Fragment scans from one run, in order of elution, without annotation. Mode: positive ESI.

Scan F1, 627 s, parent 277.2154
mz	relative abundance
128.0065	34
135.0426	77
151.0434	81
157.0716	49
161.1143	71
162.0666	85
164.0776	40
165.2044	166
166.0766	59
169.0674	47
175.0212	89
176.1720	91
177.2280	30
180.0995	40
193.0997	61
195.9182	85
204.0897	44
218.1106	56
219.2790	82
221.0436	44
231.2326	39
241.2146	85
242.1862	275
243.2431	109
249.2822	68
259.1873	354
260.2330	999
261.2375	171

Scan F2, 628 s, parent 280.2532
mz	relative abundance
165.1805	38
245.1637	370
262.1857	103
263.1756	999

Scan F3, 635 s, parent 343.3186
mz	relative abundance
116.0929	50
143.1765	81
144.1856	132
184.0286	51
225.1093	48
231.0031	79
242.9982	118
261.0331	31
267.2742	46
270.1121	31
280.3289	58
283.1439	39
294.1960	67
295.2191	83
315.0611	98
325.1967	999
326.2133	540

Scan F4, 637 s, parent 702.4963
mz	relative abundance
175.0316	93
203.0558	65
233.1271	119
261.1264	50
291.1548	109
319.0751	53
349.1265	99
407.2645	105
465.3180	42
657.4399	32
684.5608	80
685.4332	999

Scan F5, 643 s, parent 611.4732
mz	relative abundance
126.1347	70
140.0948	66
149.0446	466
150.0454	116
198.1051	65
221.0844	349
222.0839	217
227.0828	60
239.0945	177
240.0943	116
281.0504	172
282.0497	141
285.0088	658
286.0095	366
290.8704	66
299.0613	209
300.0593	171
332.9194	66
345.9684	67
355.0691	732
356.0693	999
387.0766	66
400.9850	111
401.9867	132
404.2561	58
416.0397	103
419.9963	105
433.0532	69
554.7710	60
580.5528	72

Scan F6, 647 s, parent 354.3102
mz	relative abundance
82.1104	41
103.0783	999
154.2011	47
175.1761	724
181.0874	88
181.8751	34
186.1941	35
216.1153	55
247.2800	57
249.2696	34
267.1627	59
268.1229	42
280.3191	112
283.2816	48
291.3089	162
297.0429	43
309.3717	356
310.7797	42
312.3351	63
318.3606	70
319.3278	218
336.2583	590
337.2258	938

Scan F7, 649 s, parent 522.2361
mz	relative abundance
449.0912	999
466.2415	146
504.1674	210
505.1608	451

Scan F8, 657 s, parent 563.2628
mz	relative abundance
200.8941	44
266.2015	43
282.1399	43
284.9318	82
334.2091	39
341.2898	57
362.1641	47
364.7452	37
390.7710	41
395.6961	53
435.1213	40
446.8122	47
475.1410	57
487.3513	33
499.2552	36
501.3229	31
502.4765	68
503.4041	62
505.4173	149
506.5783	53
507.1959	999
509.1997	37
517.2283	67
518.3644	230
519.1774	184
520.3320	52
531.2817	174
544.5169	101
545.4411	267

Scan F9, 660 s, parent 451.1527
mz	relative abundance
155.8968	65
260.9921	77
261.9959	90
262.9966	211
318.2402	999
331.1290	46
338.0256	58
339.0276	121
349.0960	73
350.0998	160
387.1911	47
394.0898	113
395.0919	473
406.1611	114
431.2331	30
434.3610	47
451.1541	950

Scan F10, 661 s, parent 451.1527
mz	relative abundance
318.1684	389
387.1964	53
393.3605	79
394.0942	162
395.0820	999
405.2305	38
406.2180	203
432.5176	55
433.2963	279
434.4146	130

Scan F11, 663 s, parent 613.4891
mz	relative abundance
318.1596	241
355.0623	78
356.1170	207
357.0234	328
358.0420	156
373.0248	33
508.2002	33
509.3413	34
527.2476	78
553.4509	34
555.4984	54
568.6191	31
577.4205	585
578.4114	31
580.0673	37
581.2440	32
595.4512	999
596.2701	118

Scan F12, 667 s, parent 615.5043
mz	relative abundance
318.2605	30
357.0452	50
421.2301	36
510.3148	201
527.2950	48
528.2847	438
555.2529	40
556.2169	48
557.2086	32
579.4042	132
597.5269	999
598.5092	45

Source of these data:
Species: Mus musculus
Acquired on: LTQ Orbitrap Velos
Study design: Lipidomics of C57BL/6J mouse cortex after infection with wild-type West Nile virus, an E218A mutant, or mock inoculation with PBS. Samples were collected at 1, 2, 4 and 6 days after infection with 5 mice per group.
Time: 6 days
Material: brain cortex
Method: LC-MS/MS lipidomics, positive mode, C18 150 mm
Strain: C57BL/6J
Extract: MPLEx chloroform/methanol, lipid phase
Treatment: West Nile virus E218A mutant
Data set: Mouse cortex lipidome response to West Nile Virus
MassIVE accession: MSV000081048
